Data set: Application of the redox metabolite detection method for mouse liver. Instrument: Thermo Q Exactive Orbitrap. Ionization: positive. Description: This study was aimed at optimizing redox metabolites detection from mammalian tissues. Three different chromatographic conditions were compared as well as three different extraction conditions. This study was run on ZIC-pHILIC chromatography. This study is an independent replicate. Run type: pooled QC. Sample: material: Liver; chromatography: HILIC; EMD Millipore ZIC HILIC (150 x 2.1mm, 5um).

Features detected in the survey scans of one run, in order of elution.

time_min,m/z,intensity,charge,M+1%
16.08,145.170,2.9e4,-,-
16.08,131.086,2.6e4,-,-
16.10,125.038,3.6e4,-,-
16.15,179.064,3.0e4,-,-
16.18,252.123,2.8e4,-,-
16.18,157.086,2.5e4,-,-
16.18,122.096,2.3e4,-,-
16.20,139.018,1.2e5,-,-
16.20,108.044,2.3e4,-,-
16.23,98.984,4.2e4,-,-
16.26,180.964,2.3e4,-,-
16.28,211.169,2.7e4,-,-
16.28,217.107,2.4e4,-,-
16.28,125.038,2.3e4,-,-
16.33,139.018,1.5e5,-,-
16.38,74.099,3.3e4,-,-
16.41,181.122,2.4e4,-,-
16.46,166.086,2.9e4,-,-
16.53,759.220,2.4e4,-,-
16.63,139.018,1.4e5,-,-
16.63,75.094,2.8e4,-,-
16.63,170.118,2.7e4,-,-
16.63,157.029,2.4e4,-,-
16.66,499.205,2.4e4,-,-
16.68,97.991,1.4e5,-,-
16.76,98.984,3.9e4,-,-
16.76,201.087,2.9e4,-,-
16.76,197.008,2.9e4,-,-
16.76,166.098,2.5e4,-,-
16.81,612.181,2.6e4,-,-
16.81,90.055,2.6e4,-,-
16.83,139.018,1.2e5,-,-
16.83,122.060,2.7e4,-,-
16.88,230.175,2.5e4,-,-
16.91,75.100,2.5e5,-,-
16.91,120.102,6.4e4,-,-
16.91,251.978,2.8e4,-,-
16.91,159.138,2.4e4,-,-
16.93,211.952,2.6e4,-,-
16.96,172.097,3.7e4,-,-
